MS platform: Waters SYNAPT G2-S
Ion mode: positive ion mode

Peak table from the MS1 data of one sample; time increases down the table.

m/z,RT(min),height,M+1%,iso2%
343.070,17.58,3.4e2,-,-
375.208,17.58,3.3e2,-,-
517.164,17.58,3.2e2,-,-
543.561,17.58,3.0e2,-,-
429.232,17.60,4.1e2,-,-
372.088,17.60,3.9e2,-,-
556.429,17.60,2.8e2,-,-
209.169,17.62,4.8e2,-,-
407.178,17.62,4.3e2,-,-
570.449,17.62,3.6e2,-,-
725.227,17.62,3.5e2,-,-
408.353,17.62,2.8e2,-,-
416.034,17.64,5.5e2,-,-
227.108,17.64,3.8e2,-,-
419.119,17.64,3.6e2,-,-
332.058,17.64,3.3e2,-,-
393.244,17.65,4.4e2,-,-
377.091,17.69,5.2e2,-,-
275.044,17.69,3.5e2,-,-
540.152,17.69,3.5e2,-,-
822.739,17.69,2.9e2,-,-
347.069,17.69,2.8e2,-,-
814.591,17.69,2.8e2,-,-
297.140,17.69,2.8e2,-,-
430.434,17.72,4.8e2,-,-
531.524,17.72,3.9e2,-,-
526.422,17.72,2.8e2,-,-
401.214,17.74,5.7e2,-,-
544.163,17.74,5.6e2,-,-
788.885,17.74,4.2e2,-,-
365.107,17.74,3.7e2,-,-
360.394,17.74,3.2e2,-,-
658.503,17.74,3.1e2,-,-
185.060,17.74,3.0e2,-,-
519.130,17.77,5.1e2,-,-
502.488,17.77,4.8e2,-,-
379.130,17.77,4.0e2,-,-
634.103,17.77,3.8e2,-,-
470.129,17.77,3.6e2,-,-
324.080,17.77,3.0e2,-,-
727.212,17.78,4.3e2,-,-
210.051,17.78,4.0e2,-,-
294.168,17.80,4.3e2,-,-
373.114,17.80,3.4e2,-,-
615.445,17.80,3.1e2,-,-
147.009,17.80,3.0e2,-,-
158.095,17.80,2.8e2,-,-
615.176,17.82,4.1e2,-,-
208.093,17.82,3.3e2,-,-
492.179,17.82,2.9e2,-,-
268.975,17.82,2.9e2,-,-
557.086,17.84,5.5e2,-,-
118.063,17.84,3.6e2,-,-
503.326,17.84,3.1e2,-,-
721.490,17.84,3.0e2,-,-
494.193,17.85,5.8e2,-,-
837.230,17.85,5.2e2,-,-
394.434,17.85,4.8e2,-,-
333.061,17.85,4.4e2,-,-
408.358,17.85,4.4e2,-,-
372.091,17.85,4.0e2,-,-
475.462,17.85,3.4e2,-,-
556.433,17.87,3.2e2,-,-
450.169,17.87,3.0e2,-,-
710.193,17.87,3.0e2,-,-
288.083,17.89,4.8e2,-,-
658.498,17.89,3.2e2,-,-
332.054,17.90,3.6e2,-,-
294.071,17.92,4.4e2,-,-
353.124,17.92,4.0e2,-,-
352.103,17.92,3.3e2,-,-
199.177,17.92,3.1e2,-,-
817.658,17.92,2.8e2,-,-
162.897,17.94,3.5e2,-,-
342.012,17.94,3.3e2,-,-
266.115,17.94,3.0e2,-,-
327.377,17.96,4.2e2,-,-
558.087,17.96,4.1e2,-,-
529.509,17.96,4.0e2,-,-
129.101,17.96,2.9e2,-,-
162.089,17.96,2.9e2,-,-
682.567,17.96,2.8e2,-,-
374.336,17.97,3.2e2,-,-
838.224,17.97,2.9e2,-,-
165.112,17.99,4.0e2,-,-
214.249,17.99,3.4e2,-,-
361.065,18.01,5.2e2,-,-
365.105,18.01,3.7e2,-,-
373.181,18.01,3.5e2,-,-
185.059,18.01,3.4e2,-,-
634.102,18.04,4.1e2,-,-
374.371,18.04,3.8e2,-,-
489.312,18.05,3.4e2,-,-
792.660,18.05,3.2e2,-,-
275.101,18.07,4.3e2,-,-
332.302,18.07,4.2e2,-,-
407.180,18.07,3.8e2,-,-
441.167,18.07,2.9e2,-,-
196.941,18.09,3.8e2,-,-
547.351,18.09,3.3e2,-,-
333.147,18.09,3.3e2,-,-
577.363,18.10,3.6e2,-,-
803.242,18.10,3.5e2,-,-
386.121,18.10,3.4e2,-,-
651.561,18.10,2.8e2,-,-
446.129,18.14,5.7e2,-,-
230.137,18.14,3.4e2,-,-
346.341,18.16,4.2e2,-,-
360.380,18.16,3.7e2,-,-
365.151,18.16,3.5e2,-,-
430.084,18.16,3.3e2,-,-
453.202,18.17,3.4e2,-,-
377.087,18.17,2.8e2,-,-
682.572,18.19,3.3e2,-,-
488.504,18.21,4.4e2,-,-
571.592,18.21,4.3e2,-,-
422.464,18.22,4.8e2,-,-
725.222,18.22,4.2e2,-,-
577.118,18.22,3.7e2,-,-
519.130,18.24,4.5e2,-,-
703.530,18.24,4.4e2,-,-
353.125,18.24,3.9e2,-,-
423.467,18.24,3.5e2,-,-
429.233,18.24,2.8e2,-,-
321.126,18.26,4.4e2,-,-
403.090,18.26,3.5e2,-,-
404.089,18.28,2.8e2,-,-
374.372,18.28,2.8e2,-,-
788.884,18.30,5.4e2,-,-
278.098,18.30,5.1e2,-,-
277.100,18.30,4.7e2,-,-
542.556,18.30,3.9e2,-,-
751.217,18.30,3.0e2,-,-
172.092,18.30,2.9e2,-,-
289.066,18.30,2.8e2,-,-
315.082,18.32,3.5e2,-,-
663.442,18.32,3.4e2,-,-
148.996,18.34,4.9e2,-,-
357.008,18.34,2.9e2,-,-
368.419,18.36,3.1e2,-,-
242.281,18.37,2.8e2,-,-
725.508,18.39,2.7e2,-,-
763.213,18.41,4.7e2,-,-
214.250,18.41,2.8e2,-,-
430.437,18.42,3.8e2,-,-
709.117,18.44,5.8e2,-,-
689.194,18.44,4.0e2,-,-
637.294,18.44,4.0e2,-,-
446.128,18.46,5.4e2,-,-
489.309,18.46,4.9e2,-,-
639.265,18.46,3.6e2,-,-
544.160,18.46,3.4e2,-,-
440.169,18.48,5.4e2,-,-
332.298,18.48,3.7e2,-,-
199.178,18.48,2.9e2,-,-
376.094,18.49,2.9e2,-,-
304.080,18.51,3.4e2,-,-
240.230,18.51,3.2e2,-,-
533.339,18.51,3.0e2,-,-
459.302,18.51,2.8e2,-,-
343.068,18.53,3.6e2,-,-
404.089,18.53,3.3e2,-,-
782.124,18.54,4.9e2,-,-
472.443,18.57,4.2e2,-,-
377.093,18.57,3.5e2,-,-
489.048,18.57,3.3e2,-,-
303.062,18.57,3.2e2,-,-
453.201,18.57,3.1e2,-,-
231.061,18.59,2.9e2,-,-
401.260,18.59,2.7e2,-,-
591.377,18.62,3.4e2,-,-
332.352,18.64,3.8e2,-,-
242.281,18.64,3.5e2,-,-
129.101,18.66,3.4e2,-,-
330.094,18.66,2.7e2,-,-
240.227,18.69,4.4e2,-,-
180.967,18.69,3.5e2,-,-
287.089,18.69,3.2e2,-,-
615.168,18.69,3.1e2,-,-
294.170,18.71,3.2e2,-,-
210.050,18.71,2.9e2,-,-
277.099,18.73,4.0e2,-,-
305.060,18.73,2.9e2,-,-
294.068,18.74,3.6e2,-,-
394.435,18.74,3.2e2,-,-
172.092,18.74,2.9e2,-,-
453.202,18.76,3.4e2,-,-
346.122,18.78,4.1e2,-,-
230.137,18.78,3.8e2,-,-
266.994,18.78,2.9e2,-,-
802.227,18.80,4.9e2,-,-
240.230,18.80,4.1e2,-,-
430.083,18.80,3.4e2,-,-
459.301,18.80,3.3e2,-,-
373.179,18.86,3.3e2,-,-
343.986,18.86,3.2e2,-,-
361.063,18.88,2.9e2,-,-
404.091,18.89,2.8e2,-,-
725.213,18.91,3.4e2,-,-
356.072,18.93,2.8e2,-,-
